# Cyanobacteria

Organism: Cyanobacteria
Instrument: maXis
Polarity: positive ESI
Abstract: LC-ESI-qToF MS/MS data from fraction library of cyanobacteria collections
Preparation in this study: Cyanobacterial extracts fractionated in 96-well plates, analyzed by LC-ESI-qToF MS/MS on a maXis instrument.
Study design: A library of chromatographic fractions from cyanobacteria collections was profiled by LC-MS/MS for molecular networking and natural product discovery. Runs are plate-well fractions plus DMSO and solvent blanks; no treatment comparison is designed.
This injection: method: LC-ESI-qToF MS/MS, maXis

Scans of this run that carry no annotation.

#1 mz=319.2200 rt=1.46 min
69.072 / 9%
162.973 / 100%
165.961 / 8%
178.965 / 11%
180.987 / 42%
198.992 / 6%
204.000 / 8%
239.117 / 8%
240.988 / 51%
241.113 / 6%
242.988 / 7%
243.989 / 8%
259.001 / 11%
303.061 / 9%

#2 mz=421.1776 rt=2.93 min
131.088 / 13%
147.083 / 14%
191.070 / 23%
223.093 / 13%
277.107 / 17%
289.107 / 13%
317.137 / 33%
318.139 / 13%
375.143 / 35%
376.144 / 25%
403.175 / 18%
405.189 / 12%
419.167 / 46%
421.183 / 100%

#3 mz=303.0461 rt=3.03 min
167.053 / 1%
171.082 / 2%
172.985 / 1%
182.083 / 3%
189.012 / 1%
203.069 / 1%
205.131 / 2%
229.042 / 2%
259.996 / 19%
260.999 / 6%
261.993 / 12%
262.998 / 4%
300.775 / 2%
303.050 / 100%

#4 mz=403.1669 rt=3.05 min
105.069 / 27%
149.097 / 22%
175.033 / 24%
299.123 / 54%
301.138 / 51%
325.135 / 24%
341.169 / 27%
343.185 / 25%
357.131 / 70%
359.148 / 100%
385.168 / 49%
387.177 / 35%
401.156 / 20%
401.238 / 40%

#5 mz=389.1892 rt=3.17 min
146.042 / 9%
245.149 / 9%
247.084 / 9%
283.128 / 12%
285.141 / 10%
303.114 / 10%
330.211 / 11%
355.189 / 14%
369.186 / 9%
371.181 / 11%
373.196 / 33%
374.203 / 18%
387.178 / 79%
389.193 / 100%

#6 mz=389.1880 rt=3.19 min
139.117 / 13%
231.052 / 17%
232.012 / 13%
247.089 / 15%
273.182 / 13%
291.198 / 12%
341.134 / 17%
369.166 / 15%
370.209 / 13%
371.184 / 13%
373.202 / 59%
374.201 / 22%
387.179 / 65%
389.194 / 100%

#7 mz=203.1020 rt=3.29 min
144.012 / 8%
144.950 / 8%
145.104 / 8%
151.045 / 7%
153.036 / 8%
153.123 / 7%
162.975 / 23%
169.050 / 8%
170.078 / 7%
182.072 / 7%
187.126 / 10%
191.023 / 7%
195.102 / 8%
203.105 / 100%

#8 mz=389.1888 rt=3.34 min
149.059 / 7%
219.112 / 7%
231.098 / 8%
257.151 / 7%
283.130 / 8%
303.120 / 8%
327.196 / 11%
328.194 / 8%
338.286 / 8%
371.184 / 8%
373.195 / 8%
385.130 / 8%
387.180 / 18%
389.193 / 100%

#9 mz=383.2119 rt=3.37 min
109.101 / 6%
141.056 / 6%
143.089 / 7%
163.075 / 7%
165.052 / 6%
175.117 / 6%
183.038 / 7%
203.105 / 100%
204.108 / 16%
229.078 / 7%
267.121 / 7%
315.192 / 6%
360.663 / 6%
370.063 / 6%

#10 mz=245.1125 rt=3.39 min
151.005 / 9%
167.001 / 7%
167.071 / 7%
167.092 / 6%
180.995 / 7%
195.999 / 7%
201.140 / 6%
203.105 / 100%
204.084 / 7%
204.109 / 29%
221.116 / 14%
237.095 / 6%
241.079 / 7%
243.096 / 7%

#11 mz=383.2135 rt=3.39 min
101.022 / 11%
117.069 / 12%
131.086 / 11%
153.091 / 11%
183.130 / 10%
195.104 / 12%
203.105 / 100%
204.107 / 12%
221.116 / 17%
240.103 / 14%
263.070 / 11%
303.089 / 12%
323.193 / 11%
365.179 / 11%

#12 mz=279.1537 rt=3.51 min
115.971 / 8%
164.095 / 8%
180.946 / 8%
189.059 / 9%
193.064 / 8%
193.115 / 12%
195.099 / 12%
203.105 / 29%
245.115 / 8%
257.113 / 8%
267.108 / 10%
277.141 / 42%
277.177 / 18%
279.156 / 100%

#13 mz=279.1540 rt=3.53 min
109.101 / 4%
149.028 / 4%
183.113 / 4%
193.119 / 10%
194.128 / 5%
203.055 / 3%
203.105 / 13%
232.106 / 3%
236.943 / 4%
237.110 / 4%
245.153 / 6%
268.085 / 4%
277.141 / 9%
279.158 / 100%

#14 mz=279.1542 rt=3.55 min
135.083 / 9%
141.004 / 7%
147.112 / 7%
170.994 / 7%
191.100 / 8%
193.118 / 12%
193.147 / 7%
194.124 / 10%
203.104 / 48%
219.099 / 10%
237.108 / 12%
277.146 / 25%
277.176 / 10%
279.158 / 100%

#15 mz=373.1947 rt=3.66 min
189.089 / 9%
191.067 / 24%
192.074 / 9%
229.120 / 13%
246.125 / 24%
247.128 / 10%
269.152 / 21%
284.129 / 9%
287.127 / 19%
327.157 / 53%
328.160 / 14%
355.187 / 34%
371.183 / 92%
373.198 / 100%

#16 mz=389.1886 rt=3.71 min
151.039 / 10%
158.071 / 11%
175.072 / 11%
190.095 / 11%
191.069 / 100%
192.072 / 18%
205.084 / 23%
231.100 / 49%
245.115 / 62%
246.119 / 12%
285.148 / 34%
343.152 / 45%
344.158 / 10%
389.194 / 36%

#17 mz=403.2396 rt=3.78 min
121.104 / 10%
148.996 / 10%
174.991 / 8%
189.038 / 9%
203.040 / 13%
222.095 / 12%
249.039 / 9%
287.152 / 15%
307.271 / 9%
317.170 / 9%
385.372 / 9%
393.119 / 9%
401.230 / 25%
403.245 / 100%

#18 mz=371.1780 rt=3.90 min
147.081 / 28%
189.088 / 47%
191.070 / 28%
229.123 / 54%
230.124 / 26%
231.098 / 63%
247.092 / 40%
269.146 / 32%
284.137 / 34%
286.153 / 34%
325.144 / 100%
326.143 / 33%
355.192 / 43%
369.189 / 61%

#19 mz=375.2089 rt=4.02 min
151.037 / 40%
191.068 / 78%
192.070 / 35%
230.169 / 23%
231.098 / 20%
246.124 / 75%
264.262 / 19%
271.165 / 32%
278.114 / 20%
287.126 / 64%
327.155 / 36%
355.189 / 37%
357.209 / 21%
373.199 / 100%

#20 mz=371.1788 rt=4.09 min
189.124 / 17%
191.066 / 31%
196.088 / 16%
243.089 / 22%
244.105 / 24%
285.110 / 66%
286.112 / 22%
287.125 / 36%
325.143 / 35%
327.152 / 24%
328.163 / 15%
350.898 / 18%
369.171 / 25%
371.183 / 100%

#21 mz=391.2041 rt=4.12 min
151.035 / 22%
175.077 / 16%
191.069 / 100%
192.072 / 16%
205.084 / 15%
245.115 / 46%
247.129 / 15%
263.089 / 30%
285.146 / 22%
303.122 / 34%
343.157 / 15%
355.186 / 24%
357.199 / 17%
389.194 / 15%

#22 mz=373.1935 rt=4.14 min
150.068 / 13%
191.066 / 12%
204.080 / 11%
207.098 / 14%
246.122 / 11%
247.105 / 10%
257.115 / 10%
257.227 / 10%
273.182 / 10%
287.127 / 28%
357.201 / 18%
358.201 / 11%
371.183 / 23%
373.198 / 100%

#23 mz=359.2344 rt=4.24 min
108.058 / 18%
109.064 / 16%
121.098 / 16%
123.081 / 17%
157.110 / 20%
215.139 / 17%
233.099 / 17%
245.902 / 19%
261.146 / 24%
333.206 / 18%
339.213 / 19%
341.239 / 21%
350.113 / 20%
357.205 / 100%

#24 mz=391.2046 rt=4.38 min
151.037 / 29%
152.048 / 16%
165.050 / 16%
191.069 / 21%
193.082 / 38%
199.072 / 18%
231.101 / 23%
247.133 / 42%
287.163 / 61%
303.120 / 100%
304.127 / 22%
305.134 / 15%
357.204 / 52%
391.210 / 43%

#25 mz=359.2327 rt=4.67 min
95.089 / 54%
132.058 / 48%
142.048 / 48%
151.036 / 100%
169.107 / 50%
215.058 / 48%
254.213 / 58%
261.091 / 69%
277.155 / 51%
279.122 / 50%
293.146 / 49%
323.153 / 49%
356.224 / 62%
357.206 / 78%

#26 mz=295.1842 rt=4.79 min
113.070 / 7%
139.073 / 7%
160.133 / 8%
193.084 / 100%
194.085 / 10%
209.118 / 6%
216.135 / 7%
249.048 / 7%
261.211 / 6%
275.201 / 11%
278.217 / 6%
293.148 / 9%
293.209 / 49%
295.188 / 25%

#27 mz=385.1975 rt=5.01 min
158.002 / 65%
162.102 / 10%
171.008 / 17%
189.987 / 11%
213.055 / 14%
228.082 / 8%
242.094 / 17%
257.082 / 14%
274.080 / 15%
283.097 / 36%
284.100 / 16%
350.217 / 10%
367.190 / 17%
385.201 / 100%

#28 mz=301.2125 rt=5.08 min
121.098 / 64%
131.085 / 94%
133.104 / 53%
145.102 / 58%
159.116 / 94%
161.098 / 51%
171.118 / 85%
183.116 / 68%
199.147 / 58%
201.131 / 69%
223.164 / 52%
235.178 / 52%
256.042 / 53%
283.208 / 100%

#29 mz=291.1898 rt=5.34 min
131.081 / 7%
133.103 / 6%
159.123 / 6%
171.115 / 6%
209.152 / 6%
211.066 / 8%
229.075 / 5%
235.167 / 9%
245.094 / 5%
253.209 / 6%
271.150 / 5%
273.212 / 7%
289.145 / 7%
291.194 / 100%

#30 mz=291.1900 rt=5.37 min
131.086 / 3%
143.088 / 3%
147.119 / 4%
158.120 / 4%
160.134 / 4%
169.032 / 3%
173.105 / 3%
211.063 / 3%
232.030 / 3%
251.138 / 3%
273.187 / 3%
275.146 / 3%
275.201 / 10%
291.194 / 100%

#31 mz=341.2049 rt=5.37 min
107.088 / 7%
109.101 / 6%
127.045 / 8%
144.107 / 6%
175.075 / 7%
207.036 / 6%
207.097 / 9%
211.065 / 6%
219.091 / 6%
229.078 / 9%
323.198 / 7%
324.210 / 11%
339.185 / 8%
341.208 / 100%

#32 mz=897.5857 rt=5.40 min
211.065 / 50%
229.076 / 60%
247.086 / 31%
307.159 / 47%
325.170 / 81%
326.171 / 13%
331.185 / 13%
343.181 / 48%
383.174 / 29%
479.267 / 29%
480.271 / 12%
611.383 / 100%
612.387 / 36%
613.386 / 12%

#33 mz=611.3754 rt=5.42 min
211.066 / 86%
212.067 / 17%
229.075 / 100%
230.074 / 19%
247.086 / 90%
259.084 / 14%
291.193 / 23%
307.158 / 84%
308.164 / 15%
325.170 / 87%
326.174 / 20%
343.179 / 52%
344.180 / 28%
383.169 / 25%

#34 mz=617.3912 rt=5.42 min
103.987 / 6%
145.025 / 9%
149.093 / 6%
188.077 / 6%
207.102 / 11%
217.083 / 13%
229.081 / 17%
309.206 / 15%
310.227 / 6%
313.175 / 13%
315.194 / 9%
331.187 / 100%
332.190 / 22%
333.204 / 32%

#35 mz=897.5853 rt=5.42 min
211.066 / 49%
229.076 / 66%
230.083 / 14%
247.085 / 34%
307.161 / 48%
308.163 / 13%
325.170 / 95%
331.184 / 19%
343.180 / 53%
383.177 / 30%
479.269 / 42%
480.272 / 17%
611.383 / 100%
612.387 / 48%

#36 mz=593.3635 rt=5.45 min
155.109 / 3%
207.100 / 46%
208.104 / 6%
291.192 / 4%
307.160 / 3%
309.205 / 100%
310.208 / 17%
325.170 / 4%
343.177 / 2%

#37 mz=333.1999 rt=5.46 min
95.108 / 12%
204.158 / 23%
207.147 / 100%
208.147 / 22%
217.134 / 16%
229.133 / 58%
235.141 / 13%
235.189 / 11%
246.212 / 20%
247.189 / 19%
273.249 / 10%
287.226 / 44%
313.248 / 21%
331.261 / 23%

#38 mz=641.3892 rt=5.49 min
157.141 / 13%
229.129 / 26%
229.174 / 12%
309.273 / 20%
311.231 / 33%
312.236 / 15%
328.234 / 11%
331.261 / 40%
333.281 / 16%
339.263 / 27%
341.291 / 16%
355.262 / 33%
357.284 / 100%
358.285 / 27%

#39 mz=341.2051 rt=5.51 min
129.073 / 2%
135.081 / 2%
170.100 / 2%
207.118 / 2%
211.065 / 8%
229.048 / 2%
229.077 / 6%
242.797 / 2%
278.209 / 2%
323.199 / 12%
324.202 / 3%
325.220 / 3%
339.193 / 20%
341.210 / 100%

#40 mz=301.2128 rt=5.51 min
117.074 / 11%
131.087 / 10%
143.086 / 10%
145.101 / 13%
159.121 / 12%
161.135 / 19%
169.103 / 9%
171.118 / 11%
193.129 / 9%
211.148 / 10%
255.174 / 11%
283.208 / 13%
299.201 / 23%
301.216 / 100%

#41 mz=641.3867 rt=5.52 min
207.100 / 12%
229.094 / 14%
230.126 / 11%
309.197 / 11%
311.163 / 34%
325.169 / 13%
339.165 / 24%
339.197 / 11%
340.192 / 12%
357.204 / 100%
358.207 / 30%
359.217 / 14%
373.170 / 15%
639.391 / 16%

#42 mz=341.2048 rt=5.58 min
118.001 / 3%
137.094 / 3%
167.089 / 2%
189.133 / 2%
204.086 / 2%
218.123 / 2%
237.087 / 3%
247.020 / 2%
301.217 / 4%
302.711 / 3%
323.200 / 18%
324.203 / 3%
339.194 / 58%
341.210 / 100%

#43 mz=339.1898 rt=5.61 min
132.093 / 3%
146.107 / 3%
160.992 / 3%
161.100 / 3%
193.076 / 4%
229.068 / 5%
255.094 / 3%
270.151 / 3%
292.827 / 4%
299.201 / 4%
320.248 / 5%
323.199 / 24%
337.263 / 4%
339.195 / 100%

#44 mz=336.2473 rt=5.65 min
136.073 / 29%
164.108 / 12%
165.113 / 58%
166.117 / 18%
180.100 / 21%
194.115 / 22%
245.117 / 15%
246.117 / 29%
277.112 / 11%
299.199 / 16%
318.242 / 29%
319.245 / 16%
334.201 / 22%
336.251 / 100%

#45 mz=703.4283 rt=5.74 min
195.097 / 9%
208.097 / 9%
234.164 / 9%
275.097 / 17%
353.053 / 9%
355.156 / 18%
361.237 / 19%
363.215 / 100%
364.217 / 23%
365.220 / 13%
373.174 / 15%
415.326 / 9%
430.139 / 9%
609.839 / 9%

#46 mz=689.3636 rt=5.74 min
149.094 / 6%
189.088 / 5%
190.097 / 7%
207.097 / 11%
230.127 / 6%
271.132 / 16%
291.196 / 4%
339.195 / 7%
353.228 / 8%
355.162 / 7%
357.204 / 100%
358.208 / 16%
359.217 / 6%
380.178 / 5%

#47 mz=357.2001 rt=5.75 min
173.096 / 11%
189.090 / 9%
190.098 / 7%
230.129 / 48%
231.099 / 7%
247.130 / 6%
259.132 / 7%
270.163 / 6%
271.131 / 100%
272.134 / 11%
311.165 / 7%
339.192 / 16%
355.159 / 7%
357.205 / 39%

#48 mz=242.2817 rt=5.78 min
103.029 / 5%
119.018 / 6%
125.982 / 5%
136.082 / 5%
143.001 / 5%
155.179 / 5%
162.972 / 10%
178.995 / 4%
199.152 / 5%
203.055 / 7%
207.094 / 5%
213.041 / 5%
217.962 / 6%
242.285 / 100%

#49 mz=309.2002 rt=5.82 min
141.077 / 5%
143.086 / 6%
149.094 / 22%
179.068 / 100%
180.072 / 9%
181.082 / 7%
191.147 / 5%
207.099 / 71%
208.103 / 20%
235.126 / 10%
268.233 / 8%
291.195 / 6%
307.220 / 8%
309.205 / 49%

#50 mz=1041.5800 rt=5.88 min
213.050 / 15%
217.052 / 8%
224.035 / 11%
235.065 / 21%
253.078 / 16%
337.146 / 19%
351.130 / 9%
355.159 / 72%
356.161 / 30%
361.136 / 9%
373.168 / 100%
374.173 / 13%
391.173 / 11%
511.238 / 10%

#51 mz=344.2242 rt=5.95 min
145.098 / 43%
175.143 / 44%
213.044 / 76%
213.135 / 55%
223.047 / 51%
281.198 / 47%
301.208 / 46%
303.202 / 50%
324.970 / 51%
325.216 / 66%
342.204 / 66%
342.244 / 100%
342.283 / 50%
344.228 / 71%

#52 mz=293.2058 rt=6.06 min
101.997 / 18%
109.101 / 22%
149.131 / 24%
163.114 / 21%
165.129 / 22%
185.130 / 22%
191.108 / 17%
193.126 / 29%
225.158 / 17%
269.106 / 24%
273.214 / 22%
277.216 / 100%
278.218 / 22%
291.190 / 25%

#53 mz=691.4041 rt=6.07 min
151.037 / 33%
152.041 / 8%
173.019 / 15%
228.115 / 7%
270.165 / 11%
286.115 / 8%
339.193 / 9%
357.204 / 100%
358.204 / 29%
359.220 / 12%
373.168 / 7%
379.186 / 17%
379.240 / 12%
380.188 / 16%

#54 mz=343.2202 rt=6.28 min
147.116 / 3%
187.112 / 3%
194.877 / 3%
197.051 / 3%
218.126 / 3%
227.142 / 3%
239.180 / 3%
256.019 / 4%
290.156 / 3%
325.215 / 25%
328.326 / 3%
341.209 / 75%
341.261 / 3%
343.225 / 100%

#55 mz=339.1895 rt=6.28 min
121.107 / 9%
131.083 / 9%
137.104 / 11%
149.103 / 10%
159.015 / 9%
175.964 / 11%
190.171 / 10%
193.122 / 12%
219.142 / 9%
221.147 / 10%
226.063 / 10%
332.080 / 12%
332.203 / 11%
339.190 / 100%

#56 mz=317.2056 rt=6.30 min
105.073 / 27%
143.086 / 33%
145.064 / 17%
145.105 / 17%
159.118 / 21%
169.103 / 22%
183.119 / 19%
187.117 / 21%
205.120 / 26%
245.196 / 17%
283.206 / 21%
299.201 / 17%
301.215 / 31%
317.207 / 100%

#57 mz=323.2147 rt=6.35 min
128.075 / 11%
152.085 / 12%
166.002 / 11%
193.084 / 100%
194.088 / 25%
207.100 / 15%
211.186 / 12%
214.097 / 13%
221.144 / 11%
235.218 / 13%
258.874 / 12%
282.923 / 12%
290.895 / 11%
321.240 / 64%

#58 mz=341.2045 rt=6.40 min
49.983 / 4%
133.087 / 5%
145.108 / 4%
149.132 / 4%
168.091 / 5%
209.132 / 5%
276.240 / 5%
293.046 / 5%
311.212 / 5%
325.212 / 36%
326.217 / 5%
332.871 / 4%
339.190 / 17%
341.210 / 100%

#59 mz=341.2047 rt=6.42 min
109.106 / 5%
169.019 / 9%
169.105 / 6%
173.137 / 5%
187.156 / 5%
200.139 / 6%
215.108 / 5%
216.179 / 6%
244.181 / 7%
325.215 / 36%
326.221 / 5%
339.190 / 16%
339.247 / 5%
341.209 / 100%

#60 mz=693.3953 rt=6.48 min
190.093 / 7%
197.047 / 10%
231.100 / 33%
248.101 / 8%
341.209 / 17%
342.208 / 8%
357.166 / 11%
357.205 / 14%
359.220 / 100%
360.223 / 31%
377.211 / 7%
381.201 / 7%
385.231 / 12%
677.427 / 9%
